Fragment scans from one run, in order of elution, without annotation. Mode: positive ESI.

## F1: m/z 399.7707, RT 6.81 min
HIGH: 339.2209	357.2297
MID: 125.0018	189.1133	313.2075	321.2080	331.2165
LOW: 71.0770	86.0984	163.0151	332.2162	340.2217

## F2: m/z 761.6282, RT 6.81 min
HIGH: 184.0730
MID: 185.0755	759.1527
LOW: 86.0977	124.9996	184.8508	184.9603	497.3432	585.5215	726.5422

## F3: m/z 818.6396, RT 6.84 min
HIGH: 760.5850	810.5997
MID: 184.0728

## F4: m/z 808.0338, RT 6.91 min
HIGH: 184.0730	786.6002
MID: 749.5073	787.6008	788.6052
LOW: 124.9994	185.0754	603.5289	625.5159

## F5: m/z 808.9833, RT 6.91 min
HIGH: 184.0725
MID: 625.5153	749.5086	750.5134	786.6019	787.6036	788.6069
LOW: 124.9987	146.9816	185.0758	603.5334	626.5192	649.5221	789.6094	805.9935

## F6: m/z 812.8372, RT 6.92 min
HIGH: 184.0732	185.0760
MID: 186.0774
LOW: 124.9994	808.5854	809.5895	810.0034

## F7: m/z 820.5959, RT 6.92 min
HIGH: 184.0731	812.6072
MID: 185.0759	811.6010	813.6086
LOW: 186.0776	808.5773	810.6000

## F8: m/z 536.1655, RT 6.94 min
HIGH: 299.0621	536.1657
MID: 281.0512	344.9763	415.0368	503.1072	519.1387
LOW: 149.0441	167.0548	223.0635	225.0415	239.0941	283.0304	359.0282

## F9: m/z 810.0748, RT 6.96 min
HIGH: 184.0733
MID: 808.0057
LOW: 86.0972	124.9996	184.8506	184.8649	184.9608	185.0666	185.1668	524.3708	526.3293

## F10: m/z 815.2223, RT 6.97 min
HIGH: 184.0734	810.6004
LOW: 125.0003	185.0762	186.0775	524.3708	786.6021

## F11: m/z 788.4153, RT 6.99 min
HIGH: 184.0732
MID: 185.0760	186.0776
LOW: 124.9995	786.0824

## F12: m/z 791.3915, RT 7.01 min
HIGH: 184.0728	185.0760	186.0777
MID: 187.0805	629.5897	650.5220	789.6080
LOW: 188.0810	610.5775	611.5771	628.5887	649.5164	748.4877	786.6081	787.6011

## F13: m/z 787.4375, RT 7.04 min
HIGH: 184.0735
MID: 185.0759	785.0857
LOW: 86.0978	125.0002	184.8508	184.8650	184.9610	185.8261	524.3718	525.3754

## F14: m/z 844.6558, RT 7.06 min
HIGH: 786.6030
MID: 184.0730	836.6171	844.6540

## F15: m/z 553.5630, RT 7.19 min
HIGH: 264.2697	265.2730	535.5289
MID: 517.5197
LOW: 252.2690	253.2722	282.2798	283.2831	505.5190

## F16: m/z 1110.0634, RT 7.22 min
HIGH: 558.5432	836.6175	1110.0729
MID: 184.0735

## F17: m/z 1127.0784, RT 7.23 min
HIGH: 574.5174	575.5215

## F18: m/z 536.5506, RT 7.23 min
HIGH: 264.2674	265.2716	266.2757
MID: 253.2712	283.2941	284.2841	518.5328
LOW: 271.2838	283.2808	476.2980	506.5334	518.5103

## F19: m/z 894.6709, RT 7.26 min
HIGH: 836.6141	838.6246
MID: 184.0727	894.6689
LOW: 185.0757

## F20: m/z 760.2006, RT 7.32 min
HIGH: 579.5342
MID: 184.0732
LOW: 253.2521

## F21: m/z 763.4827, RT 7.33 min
HIGH: 184.0733
MID: 185.0760
LOW: 124.9996	761.1597

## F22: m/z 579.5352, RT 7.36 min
HIGH: 515.4139	579.5340
MID: 329.2155	532.4407
LOW: 57.0721	123.1184	137.1320	143.0166	161.0255	253.2542	347.2234	513.7780

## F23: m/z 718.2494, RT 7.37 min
HIGH: 337.2726	599.5037	607.3235	617.5142	634.5405
MID: 184.0716	280.1168
LOW: 185.0767	223.0528	261.2218	263.2365	279.1096	281.1150	311.2599	335.2560	337.1788	339.2921	343.0939	494.1897	519.4110	551.2559	579.5515	603.5378	634.5827

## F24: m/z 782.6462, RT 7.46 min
HIGH: 184.0730	602.5872	613.5564	754.5759	764.6411
MID: 264.2685	584.5784	641.5772
LOW: 236.2375	586.5967	599.5015	620.5970	640.5723	723.4941	780.0648

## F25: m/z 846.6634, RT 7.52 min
HIGH: 788.6185	814.6344
MID: 184.0734	846.6691

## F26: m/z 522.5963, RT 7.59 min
HIGH: 522.5978
MID: 149.0236	391.2848	413.2658	436.3413
LOW: 132.1386	167.0338	209.0767	261.1478	279.1583	301.1404	383.3298	436.4524	504.3506

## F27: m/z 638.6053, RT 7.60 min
HIGH: 355.0697	610.1830	638.6080
MID: 283.2648	285.0104	299.0609	311.2936	313.2729	337.2751	522.5956	575.5009	610.5403
LOW: 167.0533	239.0934	268.9751	311.2583	339.2916	344.9767	356.0675	371.1016	372.1222	373.0805	415.0382	418.9941	489.0472	593.5104	611.1871	621.3100

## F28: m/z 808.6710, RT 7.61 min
HIGH: 799.6671
MID: 184.0731	762.6014
LOW: 625.5188	628.6049	749.5098	790.6542

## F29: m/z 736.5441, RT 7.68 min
HIGH: 495.2662	551.3303	607.3907	663.4546	708.5122
MID: 736.5428
LOW: 74.0973	439.2040

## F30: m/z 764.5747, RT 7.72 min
HIGH: 685.4366
MID: 102.1277	184.0723	665.5109
LOW: 185.0750	497.2740	553.3329	579.5363	609.3987	641.5108	660.5573	663.4544	665.4642	665.5824

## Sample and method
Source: Mus musculus
Run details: material: plasma; treatment: maternal Mediterranean diet plus BPA; time: 10 months
Data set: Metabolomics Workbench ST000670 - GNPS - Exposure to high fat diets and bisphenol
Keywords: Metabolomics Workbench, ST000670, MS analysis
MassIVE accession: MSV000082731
